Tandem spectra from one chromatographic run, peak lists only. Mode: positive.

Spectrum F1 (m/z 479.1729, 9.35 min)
mz 435.1469 abund 447; mz 418.1424 abund 89; mz 417.1363 abund 934; mz 407.1549 abund 251; mz 404.2019 abund 109; mz 403.1970 abund 999; mz 403.1678 abund 112; mz 401.1402 abund 468; mz 391.1595 abund 82; mz 390.1458 abund 91; mz 389.1414 abund 841; mz 387.1301 abund 67; mz 385.1906 abund 110; mz 383.1339 abund 355; mz 373.1492 abund 270; mz 371.1300 abund 513; mz 369.2616 abund 57; mz 336.9897 abund 62; mz 332.3975 abund 57; mz 286.0866 abund 63; mz 202.1087 abund 70; mz 116.9422 abund 65; mz 110.8622 abund 56; mz 97.0655 abund 129; mz 95.9539 abund 58; mz 95.9404 abund 52

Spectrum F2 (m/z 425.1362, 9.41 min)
mz 417.2207 abund 74; mz 396.0871 abund 72; mz 364.2038 abund 66; mz 241.9102 abund 70; mz 241.2143 abund 59; mz 220.9347 abund 552; mz 151.9358 abund 57; mz 90.9775 abund 999; mz 68.8996 abund 53; mz 68.0801 abund 57

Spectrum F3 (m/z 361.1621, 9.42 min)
mz 361.1658 abund 171; mz 320.8798 abund 125; mz 269.1910 abund 187; mz 234.0049 abund 129; mz 152.8667 abund 137; mz 145.0503 abund 132; mz 136.0502 abund 155; mz 123.1176 abund 160; mz 109.0657 abund 618; mz 100.1063 abund 106; mz 97.0657 abund 999; mz 95.9983 abund 106; mz 94.0394 abund 148; mz 82.0359 abund 120; mz 67.0358 abund 126

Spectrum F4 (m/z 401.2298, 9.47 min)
mz 382.0987 abund 678; mz 369.2048 abund 999; mz 326.2594 abund 700; mz 294.1412 abund 787; mz 202.1093 abund 837; mz 153.9233 abund 770; mz 102.9741 abund 771; mz 82.9355 abund 637; mz 81.9314 abund 850

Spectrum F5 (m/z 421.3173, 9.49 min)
mz 392.2865 abund 97; mz 377.2656 abund 83; mz 376.2595 abund 999; mz 376.2338 abund 50; mz 375.2794 abund 110; mz 374.2764 abund 95; mz 302.1881 abund 64; mz 90.9774 abund 49

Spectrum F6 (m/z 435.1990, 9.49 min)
mz 435.2026 abund 426; mz 399.7450 abund 202; mz 389.1663 abund 449; mz 344.8227 abund 195; mz 298.9534 abund 226; mz 220.9359 abund 249; mz 202.1092 abund 231; mz 123.1180 abund 320; mz 90.9774 abund 999

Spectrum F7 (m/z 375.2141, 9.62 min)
mz 375.2172 abund 999; mz 257.2293 abund 113; mz 211.9582 abund 105; mz 202.1079 abund 129; mz 193.1214 abund 650; mz 153.8730 abund 104; mz 90.9774 abund 434; mz 84.0814 abund 116; mz 69.0782 abund 97; mz 53.9542 abund 86

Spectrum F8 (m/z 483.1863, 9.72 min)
mz 349.1131 abund 158; mz 291.1074 abund 57; mz 277.0942 abund 46; mz 273.0972 abund 62; mz 233.0508 abund 157; mz 216.0421 abund 62; mz 215.0401 abund 999; mz 187.0455 abund 76; mz 185.0298 abund 50; mz 171.0139 abund 121; mz 169.0347 abund 123; mz 159.0139 abund 43; mz 157.0347 abund 83; mz 153.0036 abund 53; mz 147.0139 abund 99; mz 129.0043 abund 117; mz 119.0857 abund 571

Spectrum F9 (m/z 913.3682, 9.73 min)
mz 500.1673 abund 77; mz 499.1643 abund 999; mz 489.1799 abund 52; mz 485.1848 abund 45; mz 472.1719 abund 65; mz 471.1693 abund 839; mz 454.1614 abund 72; mz 453.1586 abund 910; mz 438.1975 abund 50; mz 437.1944 abund 46; mz 365.0909 abund 218; mz 337.0955 abund 40; mz 319.0854 abund 74; mz 295.0854 abund 118; mz 289.0746 abund 49; mz 277.0748 abund 286; mz 259.0642 abund 324; mz 251.0592 abund 150; mz 233.0486 abund 133; mz 203.0226 abund 83; mz 185.0122 abund 581; mz 161.0121 abund 63; mz 143.0016 abund 208; mz 124.9911 abund 114; mz 98.9756 abund 106

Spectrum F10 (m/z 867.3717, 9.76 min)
mz 454.1740 abund 89; mz 453.1652 abund 999; mz 438.1998 abund 54; mz 437.1937 abund 518

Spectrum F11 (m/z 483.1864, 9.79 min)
mz 349.1134 abund 169; mz 291.1077 abund 60; mz 273.0976 abund 53; mz 233.0509 abund 171; mz 216.0436 abund 74; mz 215.0401 abund 999; mz 187.0454 abund 81; mz 171.0141 abund 117; mz 169.0347 abund 102; mz 159.0151 abund 49; mz 157.0346 abund 84; mz 153.0044 abund 46; mz 147.0140 abund 105; mz 143.0200 abund 44; mz 129.0035 abund 103; mz 119.0857 abund 486

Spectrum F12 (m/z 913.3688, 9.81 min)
mz 663.3938 abund 42; mz 640.2453 abund 45; mz 499.1641 abund 885; mz 471.1696 abund 808; mz 453.4734 abund 53; mz 453.1585 abund 999; mz 437.1961 abund 75; mz 365.0930 abund 199; mz 295.0877 abund 143; mz 277.0747 abund 310; mz 259.0643 abund 352; mz 251.0611 abund 188; mz 233.0498 abund 72; mz 226.9529 abund 68; mz 203.0241 abund 56; mz 188.1000 abund 40; mz 185.0123 abund 572; mz 176.1112 abund 42; mz 161.0132 abund 65; mz 158.9650 abund 57; mz 143.0027 abund 245; mz 124.9918 abund 48; mz 98.9761 abund 53; mz 74.8778 abund 43

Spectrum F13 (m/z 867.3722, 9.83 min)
mz 454.1743 abund 88; mz 453.1672 abund 999; mz 437.1933 abund 359

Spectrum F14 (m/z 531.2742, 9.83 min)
mz 133.0649 abund 107; mz 119.0865 abund 999

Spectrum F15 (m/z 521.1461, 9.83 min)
mz 521.1463 abund 322; mz 437.1932 abund 204; mz 377.1728 abund 453; mz 210.9906 abund 121; mz 192.9785 abund 999; mz 166.9629 abund 201

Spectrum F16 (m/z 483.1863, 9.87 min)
mz 349.1133 abund 192; mz 291.1096 abund 54; mz 273.0992 abund 50; mz 233.0513 abund 165; mz 216.0435 abund 66; mz 215.0401 abund 999; mz 189.0255 abund 47; mz 187.0468 abund 66; mz 171.0139 abund 118; mz 169.0358 abund 88; mz 157.0359 abund 85; mz 147.0138 abund 118; mz 129.0035 abund 112; mz 119.0857 abund 516

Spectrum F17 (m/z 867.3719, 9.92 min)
mz 576.6687 abund 44; mz 453.2189 abund 123; mz 453.1666 abund 999; mz 452.2123 abund 728; mz 451.2100 abund 456; mz 439.2035 abund 205; mz 438.1978 abund 617; mz 437.1942 abund 824

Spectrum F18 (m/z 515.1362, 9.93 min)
mz 335.0609 abund 169; mz 323.0596 abund 67; mz 309.0437 abund 81; mz 305.0491 abund 158; mz 291.0338 abund 302; mz 287.0380 abund 76; mz 281.0485 abund 92; mz 279.0334 abund 96; mz 275.0387 abund 230; mz 263.0362 abund 320; mz 261.0210 abund 413; mz 251.0367 abund 298; mz 249.0210 abund 571; mz 247.0424 abund 92; mz 246.9917 abund 152; mz 239.0387 abund 48; mz 225.0207 abund 539; mz 221.0270 abund 150; mz 207.0103 abund 999; mz 200.9860 abund 260; mz 188.9857 abund 78; mz 182.9745 abund 62; mz 144.9593 abund 139; mz 143.0029 abund 56; mz 142.9800 abund 48; mz 132.9591 abund 65; mz 119.0857 abund 620; mz 90.9776 abund 49

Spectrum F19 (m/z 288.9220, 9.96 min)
mz 267.2388 abund 45; mz 109.0655 abund 125; mz 98.0689 abund 80; mz 97.0656 abund 203; mz 90.9769 abund 999

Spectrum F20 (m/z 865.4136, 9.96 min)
mz 452.2162 abund 67; mz 451.2094 abund 948; mz 438.1974 abund 153; mz 437.1937 abund 999

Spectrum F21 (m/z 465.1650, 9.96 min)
mz 465.1643 abund 999; mz 370.8457 abund 53; mz 294.9100 abund 48; mz 123.1177 abund 52; mz 79.9120 abund 44

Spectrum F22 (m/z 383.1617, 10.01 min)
mz 351.1381 abund 81; mz 326.3800 abund 106; mz 324.3635 abund 62; mz 323.1616 abund 72; mz 282.3170 abund 233; mz 263.1058 abund 127; mz 245.0955 abund 322; mz 186.2225 abund 64; mz 184.2077 abund 67; mz 155.0469 abund 540; mz 153.1521 abund 54; mz 143.0479 abund 275; mz 142.1603 abund 240; mz 142.0391 abund 999; mz 105.0342 abund 74; mz 100.1129 abund 56; mz 95.0862 abund 55; mz 58.9365 abund 50

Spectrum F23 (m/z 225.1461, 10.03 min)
mz 203.8427 abund 76; mz 200.2176 abund 74; mz 180.9465 abund 88; mz 175.9217 abund 85; mz 105.0706 abund 192; mz 105.0337 abund 999; mz 95.0861 abund 105; mz 73.0425 abund 88; mz 64.9224 abund 80

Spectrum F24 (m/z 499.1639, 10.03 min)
mz 471.1696 abund 290; mz 453.1580 abund 442; mz 365.0918 abund 197; mz 337.0988 abund 145; mz 319.0855 abund 185; mz 307.0872 abund 102; mz 295.0851 abund 263; mz 277.0746 abund 403; mz 265.0770 abund 160; mz 259.0642 abund 453; mz 251.0591 abund 370; mz 247.0654 abund 85; mz 235.0659 abund 89; mz 233.0485 abund 291; mz 231.0195 abund 113; mz 226.9530 abund 99; mz 203.0240 abund 150; mz 185.0122 abund 899; mz 173.0132 abund 55; mz 161.0123 abund 300; mz 158.9643 abund 275; mz 143.0017 abund 999; mz 124.9912 abund 489; mz 119.0864 abund 53; mz 116.9869 abund 179; mz 110.9759 abund 65; mz 98.9756 abund 569; mz 90.9769 abund 309

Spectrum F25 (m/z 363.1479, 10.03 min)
mz 353.1639 abund 146; mz 349.1720 abund 90; mz 336.1594 abund 107; mz 335.1531 abund 999; mz 317.1457 abund 115; mz 90.9774 abund 315

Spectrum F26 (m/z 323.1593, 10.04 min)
mz 323.1596 abund 999; mz 202.1101 abund 70; mz 123.0130 abund 57; mz 112.9487 abund 56; mz 102.0920 abund 81; mz 50.9248 abund 59

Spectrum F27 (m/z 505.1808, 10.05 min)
mz 438.1969 abund 107; mz 437.1938 abund 999

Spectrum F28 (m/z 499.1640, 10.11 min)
mz 471.1734 abund 224; mz 453.1577 abund 463; mz 365.0934 abund 131; mz 337.0977 abund 69; mz 319.0882 abund 209; mz 307.0874 abund 62; mz 295.0877 abund 212; mz 289.0774 abund 51; mz 277.0750 abund 354; mz 265.0769 abund 161; mz 259.0641 abund 474; mz 251.0592 abund 470; mz 247.0661 abund 67; mz 235.0662 abund 141; mz 233.0502 abund 178; mz 231.0192 abund 68; mz 225.0446 abund 56; mz 203.0239 abund 173; mz 185.0122 abund 815; mz 161.0122 abund 314; mz 158.9643 abund 504; mz 157.0182 abund 68; mz 155.0027 abund 72; mz 143.0017 abund 999; mz 124.9912 abund 375; mz 116.9867 abund 149; mz 98.9762 abund 547; mz 90.9774 abund 466

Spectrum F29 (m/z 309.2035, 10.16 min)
mz 291.1657 abund 847; mz 221.1164 abund 419; mz 207.1006 abund 999; mz 84.9603 abund 428

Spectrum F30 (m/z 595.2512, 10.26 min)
mz 339.3482 abund 157; mz 338.3418 abund 822; mz 284.2687 abund 149; mz 283.2635 abund 858; mz 263.0680 abund 270; mz 219.0633 abund 40; mz 170.8541 abund 48; mz 149.0583 abund 154; mz 123.0419 abund 999; mz 90.9772 abund 140; mz 88.0764 abund 146; mz 88.0735 abund 52; mz 83.0497 abund 61

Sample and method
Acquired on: Thermo Fusion
Sample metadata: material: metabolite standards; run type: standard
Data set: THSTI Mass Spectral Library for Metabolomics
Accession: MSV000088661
